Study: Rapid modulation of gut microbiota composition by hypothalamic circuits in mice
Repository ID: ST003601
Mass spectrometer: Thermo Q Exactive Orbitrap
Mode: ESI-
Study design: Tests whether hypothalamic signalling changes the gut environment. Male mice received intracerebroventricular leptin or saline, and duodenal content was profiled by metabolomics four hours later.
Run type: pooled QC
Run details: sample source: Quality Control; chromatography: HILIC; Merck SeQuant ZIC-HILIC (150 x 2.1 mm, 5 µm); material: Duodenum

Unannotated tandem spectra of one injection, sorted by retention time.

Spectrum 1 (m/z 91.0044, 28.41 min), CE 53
* '71.9996' '100'
* '61.2679' '99'
* '67.8739' '96'
* '60.5500' '82'

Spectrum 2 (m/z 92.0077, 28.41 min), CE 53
* '52.7144' '100'

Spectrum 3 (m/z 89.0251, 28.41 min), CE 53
* '89.0252' '100'
* '82.5217' '4'
* '56.5995' '4'
* '60.9931' '3'
* '71.0141' '3'

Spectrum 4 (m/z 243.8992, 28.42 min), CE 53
* '61.9884' '100'
* '150.0995' '6'
* '91.9889' '6'
* '235.0080' '6'
* '70.0459' '5'

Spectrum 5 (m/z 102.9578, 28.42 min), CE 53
* '61.9883' '100'
* '94.6672' '50'
* '98.2838' '49'
* '75.6469' '46'
* '77.7560' '44'
* '76.4630' '42'

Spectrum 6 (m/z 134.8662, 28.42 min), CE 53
* '134.8665' '100'
* '92.0263' '99'
* '65.0145' '40'
* '66.0099' '18'
* '91.9924' '13'
* '126.1631' '12'

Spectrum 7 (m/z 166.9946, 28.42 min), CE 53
* '68.9959' '100'
* '91.9925' '28'
* '101.3531' '26'
* '79.0086' '24'
* '152.5315' '23'
* '126.7885' '21'

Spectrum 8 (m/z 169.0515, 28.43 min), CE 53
* '91.9899' '100'
* '79.9579' '79'
* '85.0299' '67'
* '136.7576' '67'
* '65.8769' '58'
* '54.2902' '58'
* '78.8021' '58'

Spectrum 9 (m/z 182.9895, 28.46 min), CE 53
* '68.9959' '100'
* '112.9871' '26'

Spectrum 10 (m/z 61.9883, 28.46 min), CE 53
* '61.9883' '100'

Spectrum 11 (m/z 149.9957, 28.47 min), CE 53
* '149.9957' '100'
* '106.0058' '57'
* '126.4038' '29'
* '96.8457' '28'
* '72.2811' '26'
* '86.0506' '26'
* '85.4010' '25'
* '60.7367' '23'
* '61.1302' '23'
* '55.2069' '21'

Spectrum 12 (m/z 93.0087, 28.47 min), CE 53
* '65.0147' '100'
* '93.0104' '83'
* '64.0067' '35'
* '51.0703' '24'
* '61.9439' '24'

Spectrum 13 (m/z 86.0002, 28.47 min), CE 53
* '86.0002' '100'
* '58.9504' '9'
* '83.2822' '8'
* '80.7046' '7'
* '53.8894' '7'
* '56.9700' '7'

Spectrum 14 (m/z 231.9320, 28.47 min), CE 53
* '61.9883' '100'
* '99.9268' '13'
* '115.9224' '4'
* '65.9011' '3'

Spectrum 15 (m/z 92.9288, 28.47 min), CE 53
* '65.0145' '100'
* '92.9290' '66'
* '63.6750' '31'

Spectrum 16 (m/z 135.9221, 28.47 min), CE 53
* '61.9885' '100'
* '91.9897' '12'
* '125.9393' '8'

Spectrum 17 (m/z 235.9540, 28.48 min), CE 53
* '61.9883' '100'
* '91.9929' '12'
* '213.1339' '9'
* '53.0593' '7'
* '82.9470' '7'
* '53.8954' '6'

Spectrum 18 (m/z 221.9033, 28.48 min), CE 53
* '91.9912' '100'
* '217.2955' '56'
* '141.8154' '52'
* '95.5351' '45'
* '71.4712' '44'
* '98.6910' '43'
* '70.2964' '39'

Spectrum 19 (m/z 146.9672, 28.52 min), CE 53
* '61.9884' '100'

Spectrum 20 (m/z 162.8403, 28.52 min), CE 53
* '162.8405' '100'
* '61.9883' '80'
* '91.9921' '4'
* '130.1137' '3'
* '118.0368' '3'

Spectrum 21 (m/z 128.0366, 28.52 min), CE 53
* '128.0366' '100'
* '91.9921' '21'
* '124.7239' '10'
* '50.2268' '8'
* '67.9217' '8'
* '52.0947' '7'

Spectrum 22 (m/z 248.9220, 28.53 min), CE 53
* '99.9268' '100'
* '61.9883' '32'
* '238.3002' '18'
* '119.9889' '17'
* '78.0852' '16'
* '91.9897' '16'
* '75.9387' '15'

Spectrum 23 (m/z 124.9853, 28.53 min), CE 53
* '61.9883' '100'
* '91.9924' '7'
* '94.3656' '4'
* '101.0766' '4'
* '116.4010' '4'
* '77.5850' '4'
* '89.3039' '4'
* '118.7148' '4'
* '90.1878' '4'
* '58.8100' '3'

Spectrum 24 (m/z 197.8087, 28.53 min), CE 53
* '61.9884' '100'
* '162.8407' '71'
* '160.8436' '50'
* '91.9904' '35'
* '197.8092' '33'
* '50.9766' '22'

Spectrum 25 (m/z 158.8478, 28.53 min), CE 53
* '158.8478' '100'
* '155.2167' '32'
* '91.9914' '32'
* '98.6462' '27'
* '61.4484' '22'

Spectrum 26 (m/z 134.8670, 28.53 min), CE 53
* '92.0262' '100'
* '134.8667' '87'
* '65.0146' '35'
* '66.0099' '13'
* '91.9898' '13'

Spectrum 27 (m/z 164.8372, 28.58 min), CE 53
* '164.8377' '100'
* '61.9883' '21'
* '51.9658' '11'
* '82.9908' '10'
* '70.9381' '10'
* '73.8961' '9'

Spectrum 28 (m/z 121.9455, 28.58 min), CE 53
* '61.9883' '100'
* '110.7959' '3'
* '94.0310' '3'
* '75.5766' '2'
* '52.4247' '2'

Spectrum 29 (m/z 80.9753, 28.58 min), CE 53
* '68.5021' '100'
* '54.3727' '85'

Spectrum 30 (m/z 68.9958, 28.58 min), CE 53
* '51.8729' '100'

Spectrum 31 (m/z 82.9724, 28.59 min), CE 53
* '78.5051' '100'
* '56.2283' '95'
* '55.5973' '92'

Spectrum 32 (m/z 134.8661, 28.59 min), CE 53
* '134.8668' '100'
* '92.0261' '78'
* '65.0148' '36'
* '91.9899' '11'
* '126.8264' '10'

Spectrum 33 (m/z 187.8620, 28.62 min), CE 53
* '61.9884' '100'
* '141.8694' '55'
* '159.8801' '37'
* '187.8617' '6'
* '91.9898' '2'

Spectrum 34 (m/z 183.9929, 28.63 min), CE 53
* '68.9958' '100'
* '69.9993' '52'
* '113.9902' '17'
* '112.9870' '10'
* '58.9538' '3'

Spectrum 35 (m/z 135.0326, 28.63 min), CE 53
* '92.0262' '100'
* '135.0326' '75'
* '65.0147' '48'
* '66.0098' '27'
* '97.9806' '13'
* '91.9914' '12'
* '101.8898' '11'

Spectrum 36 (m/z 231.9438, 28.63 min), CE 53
* '61.9883' '100'
* '99.9271' '14'
* '91.9932' '4'
* '109.9621' '3'
* '75.0774' '2'

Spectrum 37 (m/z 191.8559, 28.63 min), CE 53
* '61.9884' '100'
* '145.8636' '45'
* '163.8745' '29'
* '91.9932' '15'
* '191.8557' '13'
* '92.9994' '9'

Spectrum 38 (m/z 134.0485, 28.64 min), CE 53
* '134.0495' '100'
* '107.0378' '28'
* '65.0147' '23'
* '87.9984' '22'

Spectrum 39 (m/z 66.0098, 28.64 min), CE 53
* '66.0098' '100'
* '55.4516' '2'
* '60.9748' '2'
* '56.5086' '2'

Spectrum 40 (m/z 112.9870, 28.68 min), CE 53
* '68.9959' '100'
* '112.9870' '3'

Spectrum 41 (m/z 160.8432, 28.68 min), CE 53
* '160.8434' '100'
* '65.0083' '3'
* '102.8898' '3'
* '55.0261' '3'

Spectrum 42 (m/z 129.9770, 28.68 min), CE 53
* '61.9883' '100'
* '91.9916' '6'
* '103.4243' '5'
* '109.3757' '5'
* '62.3669' '4'
* '60.6081' '4'
* '50.8863' '4'

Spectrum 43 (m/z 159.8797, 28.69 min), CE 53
* '61.9883' '100'
* '141.8696' '53'
* '91.9910' '44'
* '159.8806' '32'
* '77.0834' '17'

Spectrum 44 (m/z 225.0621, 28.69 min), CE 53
* '61.9884' '100'
* '91.9916' '89'
* '86.1989' '66'
* '194.7122' '66'
* '111.7582' '65'
* '66.8478' '60'
* '53.6565' '60'
* '83.0138' '59'
* '65.3300' '56'
* '101.6641' '54'

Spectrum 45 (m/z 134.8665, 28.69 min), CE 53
* '92.0263' '100'
* '134.8668' '98'
* '65.0146' '44'
* '91.9931' '16'
* '112.1228' '11'
* '66.0099' '10'

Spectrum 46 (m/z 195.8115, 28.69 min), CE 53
* '160.8434' '100'
* '61.9885' '41'
* '185.1051' '28'
* '195.8127' '21'
* '90.0891' '20'
* '62.9782' '19'

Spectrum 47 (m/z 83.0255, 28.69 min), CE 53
* '83.0255' '100'
* '75.4949' '14'
* '56.2129' '14'
* '51.1893' '13'
* '73.2710' '13'
* '57.1578' '12'

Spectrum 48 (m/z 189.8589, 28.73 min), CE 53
* '61.9883' '100'
* '143.8666' '50'
* '161.8770' '36'
* '189.8595' '4'
* '138.8655' '2'

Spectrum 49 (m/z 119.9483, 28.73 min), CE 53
* '61.9883' '100'

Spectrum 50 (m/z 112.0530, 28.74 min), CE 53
* '112.0531' '100'
* '91.9925' '22'
* '73.6803' '10'

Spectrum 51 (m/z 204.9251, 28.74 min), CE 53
* '61.9884' '100'
* '86.7165' '8'
* '147.6712' '6'
* '182.6576' '6'
* '57.3373' '5'
* '109.9869' '5'
* '85.1938' '5'
* '88.2328' '5'
* '51.0340' '4'

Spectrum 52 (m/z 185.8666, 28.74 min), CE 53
* '61.9884' '100'
* '139.8742' '72'
* '157.8850' '44'
* '150.1202' '23'
* '110.8883' '23'
* '67.0467' '22'
* '165.0945' '21'

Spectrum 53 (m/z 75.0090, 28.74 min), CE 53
* '75.0092' '100'
* '63.0906' '23'
* '68.0813' '22'
* '51.3470' '17'

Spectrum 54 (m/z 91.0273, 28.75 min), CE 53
* '52.2103' '100'
* '67.1226' '99'
* '68.0627' '92'
* '53.3789' '87'
* '53.8140' '83'
* '50.0628' '83'

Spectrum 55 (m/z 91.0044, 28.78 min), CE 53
* '82.7290' '100'
* '80.3920' '100'
* '71.2595' '96'
* '54.9666' '84'

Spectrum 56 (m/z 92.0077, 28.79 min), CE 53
* '88.7789' '100'
* '63.5237' '83'
* '68.0742' '81'
* '51.7487' '75'
* '53.8710' '71'

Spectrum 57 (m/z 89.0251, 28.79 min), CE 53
* '89.0251' '100'
* '71.0140' '6'
* '80.8161' '4'
* '74.0826' '4'

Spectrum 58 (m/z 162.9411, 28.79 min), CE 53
* '61.9884' '100'
* '53.0674' '3'

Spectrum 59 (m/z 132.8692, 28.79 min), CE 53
* '68.9960' '100'
* '132.8693' '64'
* '115.0052' '44'
* '71.0142' '28'
* '112.9869' '13'
* '68.8882' '8'
* '122.9451' '7'

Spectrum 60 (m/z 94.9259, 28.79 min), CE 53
* '94.9260' '100'
* '57.7101' '56'
* '83.7568' '56'
* '70.6061' '52'
